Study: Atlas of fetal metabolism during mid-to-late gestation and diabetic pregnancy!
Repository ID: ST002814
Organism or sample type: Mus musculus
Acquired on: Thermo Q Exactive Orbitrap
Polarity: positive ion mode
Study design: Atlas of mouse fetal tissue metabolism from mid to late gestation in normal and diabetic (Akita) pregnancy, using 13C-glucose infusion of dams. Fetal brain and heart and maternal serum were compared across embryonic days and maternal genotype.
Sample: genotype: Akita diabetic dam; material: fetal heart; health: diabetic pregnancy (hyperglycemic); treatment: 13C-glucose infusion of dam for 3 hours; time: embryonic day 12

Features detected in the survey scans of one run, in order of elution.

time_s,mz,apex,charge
1055,300.9095,7.4e3,-
1055,236.1118,5.3e3,-
1055,353.2055,4.3e3,-
1058,256.0580,6.2e4,-
1058,203.9551,4.0e4,-
1058,306.9272,1.0e4,-
1058,214.9384,7.6e3,-
1058,380.0199,6.0e3,-
1058,281.9444,5.8e3,-
1058,260.9109,5.6e3,-
1058,208.1541,5.6e3,-
1058,244.9395,5.2e3,-
1058,156.9450,5.0e3,-
1058,220.9366,4.8e3,-
1058,201.1479,4.0e3,-
1058,165.1130,3.9e3,-
1062,218.9479,4.0e4,-
1062,142.0051,2.7e4,-
1062,166.9744,2.1e4,-
1062,362.8963,1.8e4,-
1062,406.8859,1.5e4,-
1062,262.9373,1.3e4,-
1062,200.9502,8.3e3,-
1062,188.0267,8.3e3,-
1062,244.9017,7.9e3,-
1062,395.9968,7.0e3,-
1062,240.9423,6.2e3,-
1065,146.9251,5.2e3,-
1065,122.9697,5.1e3,-
1065,226.1791,4.4e3,-
1069,212.0114,3.7e4,-
1069,280.9102,1.2e4,-
1069,264.9327,9.8e3,-
1069,218.8947,9.3e3,-
1069,255.0681,6.8e3,-
1069,284.8659,6.4e3,-
1069,164.9201,6.3e3,-
1069,260.8789,5.6e3,-
1069,334.0473,5.5e3,-
1069,384.8782,4.9e3,-
1069,176.1276,4.1e3,-
1072,202.9210,1.1e5,-
1072,140.9711,7.9e4,-
1072,144.9270,7.7e4,-
1072,186.9435,7.2e4,1
1072,164.9296,7.2e4,-
1072,226.9356,5.8e4,1
1072,212.1270,4.3e4,-
1072,184.9195,3.8e4,-
1072,186.9114,3.1e4,-
1072,296.0503,3.0e4,-
1072,228.9502,2.7e4,-
1072,184.9608,2.2e4,-
1072,340.0399,2.2e4,-
1072,328.9089,1.5e4,-
1072,284.9192,1.2e4,-
1072,306.9009,1.0e4,-
1072,252.0243,7.6e3,-
1072,310.9111,6.9e3,-
1072,306.9138,6.4e3,-
1072,450.8491,6.3e3,-
1072,248.9112,6.2e3,-
1072,160.9295,5.7e3,-
1072,118.1002,5.7e3,-
1072,490.8681,5.3e3,-
1072,240.9296,5.2e3,-
1075,268.8923,6.7e4,-
1075,206.9428,6.0e4,-
1075,180.9634,4.2e4,-
1075,292.9070,4.0e4,-
1075,308.8845,3.8e4,-
1075,250.9322,3.3e4,-
1075,226.9035,3.1e4,-
1075,362.0217,2.6e4,-
1075,212.0631,2.5e4,-
1075,402.0142,1.9e4,-
1075,250.8908,1.9e4,-
1075,204.9220,1.4e4,-
1075,424.0219,1.3e4,-
1075,312.8911,1.2e4,-
1075,334.8725,1.0e4,-
1075,290.8831,1.0e4,-
1075,270.8930,9.9e3,-
1075,111.0805,5.9e3,-
1075,294.9047,5.7e3,-
1075,346.8813,5.6e3,-
1079,484.8936,6.3e4,-
1079,312.9061,3.5e4,-
1079,358.8786,3.0e4,-
1079,374.8558,2.7e4,-
1079,378.8778,2.6e4,-
1079,356.8959,2.4e4,-
1079,213.0938,2.4e4,-
1079,398.8714,2.1e4,-
1079,266.8959,2.1e4,-
1079,414.8483,1.9e4,-
1079,286.9271,1.8e4,-
1079,464.8428,1.8e4,-
1079,530.8131,1.2e4,-
1079,440.8777,1.1e4,-
1079,546.7910,1.1e4,-
1079,480.8194,7.5e3,-
1079,352.8745,7.0e3,-
1079,294.9216,6.4e3,-
1079,88.0581,5.8e3,-
1079,162.0448,5.6e3,-
1079,331.0009,5.0e3,-
1082,444.8492,1.7e4,-
1082,506.8495,1.0e4,-
1082,422.8636,9.0e3,-
1082,590.8311,6.8e3,-
1082,202.1547,6.5e3,-
1082,159.1011,5.0e3,-
1089,612.8357,1.9e4,-
1089,159.1619,6.8e3,-
1089,536.1629,4.9e3,-
1092,621.8542,5.0e4,-
1092,590.8540,4.6e4,-
1092,128.9465,2.1e4,-
1092,665.8178,1.7e4,-
1092,801.3109,1.6e4,-
1092,581.8357,1.3e4,-
1092,517.8632,1.1e4,-
1092,622.3559,8.2e3,-
1092,219.0982,7.3e3,-
1092,300.2008,6.7e3,-
1092,108.0808,5.1e3,-
1095,676.8086,6.3e4,-
1095,663.8450,5.9e4,-
1095,727.8179,5.6e4,1
1095,643.8359,4.7e4,-
1095,592.8265,4.3e4,-
1095,72.0813,3.6e4,-
1095,698.7907,3.6e4,-
1095,128.9471,3.0e4,-
1095,780.7995,2.4e4,-
1095,917.7640,1.6e4,-
1095,927.2833,1.6e4,-
1095,885.2934,1.6e4,2
1095,405.1980,1.5e4,-
1095,707.8087,1.4e4,-
1095,686.3281,1.1e4,2
1095,802.7812,1.0e4,-
1095,812.3018,1.0e4,-
1095,634.8181,8.5e3,-
1095,886.7617,8.2e3,-
1095,865.2834,7.5e3,-
1095,137.0805,6.1e3,-
1095,112.0757,5.9e3,-
1099,89.1076,1.4e5,1
1099,884.7913,1.0e5,1
1099,758.8180,7.8e4,1
1099,674.8360,7.5e4,1
1099,705.8361,6.1e4,-
1099,747.8272,5.3e4,-
1099,778.8271,5.1e4,-
1099,128.9572,4.4e4,-
1099,895.7827,4.2e4,-
1099,789.8186,3.7e4,-
1099,614.8091,3.4e4,-
1099,979.7646,3.1e4,-
1099,873.8007,2.9e4,-
1099,948.7628,2.0e4,-
1099,782.7732,1.8e4,-
1099,664.3468,1.5e4,-
1099,833.7810,1.3e4,-
1099,791.7922,1.3e4,-
1099,844.7730,1.3e4,-
1099,728.3191,1.2e4,2
1099,938.2749,1.1e4,2
1099,896.2836,1.1e4,-
1099,980.2669,9.2e3,-
1099,165.0116,6.6e3,-
1099,84.0811,5.8e3,-
1102,402.8808,1.9e5,1
1102,632.8450,1.7e5,1
1102,716.8269,1.7e5,1
1102,548.8630,1.5e5,1
1102,486.8629,1.4e5,1
1102,800.8091,1.4e5,1
1102,464.8810,1.3e5,1
1102,424.8627,1.2e5,-
1102,380.8730,1.2e5,-
1102,570.8448,1.1e5,1
1102,654.8269,9.7e4,1
1102,446.8446,9.5e4,-
1102,694.8450,8.1e4,1
1102,842.8004,6.7e4,1
1102,738.8089,6.6e4,-
1102,685.8271,5.8e4,1
1102,822.7908,5.4e4,-
1102,128.9681,5.4e4,-
1102,769.8089,5.3e4,-
1102,926.7826,5.2e4,-
1102,128.9483,5.1e4,-
1102,811.8000,5.1e4,-
1102,853.7911,4.9e4,1
1102,906.7731,4.6e4,1
1102,937.7732,4.5e4,1
1102,552.8087,4.0e4,-
1102,601.8448,3.7e4,-
1102,128.9910,3.6e4,-
1102,212.0322,3.5e4,-
1102,831.8095,3.3e4,-
1102,486.8367,3.3e4,-
1102,530.8276,3.2e4,-
1102,358.8915,2.9e4,-
1102,168.9212,2.9e4,-
1102,579.8631,2.7e4,-
1102,168.9375,2.7e4,-
1102,696.8180,2.7e4,-
1102,862.8094,2.6e4,-
1102,128.9730,2.5e4,-
1102,559.8541,2.4e4,-
1102,636.7912,2.4e4,-
1102,760.7905,2.4e4,-
1102,864.7819,2.4e4,-
1102,946.7921,2.3e4,-
1102,990.7559,2.3e4,-
1102,915.7924,2.3e4,-
1102,168.9679,2.2e4,-
1102,168.9530,2.2e4,-
1102,128.9596,2.2e4,-
1102,216.0657,2.1e4,-
1102,104.0083,2.0e4,-
1102,843.3014,1.8e4,-
1102,717.3287,1.8e4,2
1102,720.7721,1.6e4,-
1102,675.3375,1.5e4,2
1102,928.7550,1.5e4,-
1102,957.7832,1.4e4,-
1102,186.9560,1.4e4,-
1102,804.7548,1.4e4,-
1102,749.7991,1.3e4,-
1102,854.2922,1.3e4,2
1102,770.3106,1.3e4,-
1102,633.3462,1.2e4,-
1102,497.8538,1.0e4,-
1102,314.9014,1.0e4,-
1102,790.3197,9.5e3,-
1102,644.3379,9.4e3,-
1102,234.8772,9.4e3,-
1102,539.8442,8.8e3,-
1102,234.9292,7.7e3,-
1102,591.3556,7.6e3,-
1102,70.3157,7.4e3,-
1102,79.6470,7.3e3,-
1102,88.9782,6.8e3,-
1102,398.8836,6.3e3,-
1106,212.9350,2.4e5,-
1106,252.9273,1.8e5,-
1106,610.8631,9.6e4,1
1106,208.9378,8.1e4,-
1106,442.8991,7.7e4,-
1106,968.7737,7.2e4,1
1106,116.0818,6.1e4,-
1106,105.0424,5.4e4,-
1106,508.8447,5.0e4,-
1106,147.9976,4.0e4,-
1106,261.1200,3.1e4,-
1106,759.3198,2.2e4,-
1106,875.7718,1.6e4,-
1106,211.9511,1.3e4,-
1106,969.2757,1.3e4,2
1106,528.8541,1.2e4,-
1106,592.7999,1.1e4,-
1106,706.3376,1.0e4,-
1106,658.7712,8.9e3,-
1106,101.0598,7.9e3,-
1106,537.8723,7.8e3,-
1106,123.1166,6.5e3,-
1106,215.0758,6.3e3,-
1109,128.9369,6.8e4,-
1109,128.9145,4.0e4,-
1109,124.0966,3.3e4,-
1109,168.8871,1.5e4,-
1109,257.0984,1.3e4,-
1109,143.9843,1.1e4,-
1113,682.8225,2.5e4,-
1113,724.8141,2.1e4,-
1113,766.8042,2.0e4,-
1113,640.8319,1.7e4,-
1113,777.7952,1.5e4,-
1113,671.8314,1.5e4,-
1113,861.7770,1.1e4,-
1113,80.0498,5.8e3,-
1116,648.8185,3.7e4,-
1116,732.8004,3.6e4,-
1116,816.7823,2.8e4,-
1116,670.8003,2.5e4,-
1116,586.8183,2.2e4,-
1116,710.8184,1.7e4,-
1116,228.0059,9.7e3,-
1116,111.0804,6.2e3,-
1120,250.8906,2.2e5,-
1120,312.8906,1.2e5,-
1120,290.8829,1.1e5,-
1120,334.8724,9.3e4,-
1120,542.8548,6.0e4,-
1120,396.8727,5.9e4,-
1120,356.8542,4.7e4,-
1120,290.9088,4.0e4,-
1120,502.8365,3.2e4,-
1120,564.8367,3.1e4,-
1120,418.8548,3.1e4,-
1120,396.8469,3.0e4,-
1120,152.9717,3.0e4,-
1120,374.8907,3.0e4,-
1120,480.8548,2.6e4,-
1120,268.9010,2.3e4,-
1120,440.8367,2.1e4,-
1120,462.8184,2.0e4,-
1120,192.9642,2.0e4,-
1120,84.9115,1.5e4,-
1120,458.8726,1.4e4,-
1120,252.8888,1.4e4,-
1120,258.9354,1.2e4,-
1120,630.7845,1.2e4,-
1123,112.9797,6.1e4,-
1123,228.9089,4.4e4,-
1123,558.8287,4.2e4,-
1123,186.9175,3.9e4,-
1123,372.8283,3.1e4,-
1123,580.8107,2.2e4,-
1123,680.7669,2.1e4,-
1123,518.8104,1.8e4,-
1123,412.8208,1.8e4,-
1123,496.8287,1.6e4,-
1123,144.9211,1.4e4,-
1123,474.8465,1.3e4,-
1123,456.8105,1.3e4,-
1123,218.8948,8.2e3,-
1123,113.0961,8.0e3,-
1127,266.8645,1.7e5,-
1127,328.8646,7.5e4,-
1127,306.8569,6.1e4,-
1127,350.8464,5.5e4,-
1127,574.8028,3.7e4,-
1127,412.8465,3.6e4,-
1127,596.7846,2.8e4,-
1127,696.7406,2.4e4,-
1127,390.8648,1.8e4,-
1127,212.1031,1.6e4,-
1127,512.8028,1.5e4,-
1127,534.7842,1.3e4,-
1127,160.8924,1.1e4,-
1127,428.7951,1.1e4,-
1127,330.8622,1.0e4,-
1127,880.6771,1.0e4,-
1127,576.8006,9.1e3,-
1130,366.8204,4.9e4,-
1130,428.8205,4.4e4,-
1130,612.7583,2.8e4,-
1130,268.8625,2.3e4,-
1130,712.7143,2.2e4,-
1130,450.8026,1.5e4,-
1130,490.8207,1.4e4,-
1130,124.9434,1.4e4,-
1130,734.6956,1.2e4,-
1130,674.7578,1.2e4,-
1130,634.7397,1.1e4,-
1130,368.8184,1.1e4,-
1130,662.7348,1.0e4,-
1130,614.7571,9.7e3,-
1130,670.7221,8.9e3,-
1130,714.7129,8.6e3,-
1133,122.9453,1.6e5,-
1133,202.8913,7.8e4,-
1133,244.8827,6.2e4,-
1133,306.8828,6.0e4,-
1133,322.8308,5.5e4,-
1133,590.7767,4.2e4,-
1133,224.9117,4.2e4,-
1133,628.7324,3.1e4,-
1133,388.8022,2.7e4,-
1133,406.8388,2.6e4,-
1133,160.9078,2.1e4,-
1133,160.9065,2.0e4,-
1133,528.7765,1.9e4,-
1133,384.7922,1.6e4,-
1133,690.7313,1.5e4,-
1133,324.8289,1.3e4,-
1133,912.6265,1.2e4,-
1133,160.8463,1.2e4,-
1133,466.7765,1.2e4,-
1133,430.8185,1.2e4,-
1133,488.7588,1.1e4,-
1133,790.6878,1.1e4,-
1133,94.9052,1.1e4,-
1133,750.6701,1.0e4,-
1133,94.9324,1.0e4,-
1133,183.9186,9.9e3,-
1133,308.8807,9.0e3,-
1133,351.1300,8.3e3,-
1133,144.8812,8.0e3,-
1133,246.8811,8.0e3,-
1133,166.1433,7.7e3,-
1133,127.9525,7.6e3,-
1133,526.7143,6.9e3,-
1137,282.8384,2.1e5,-
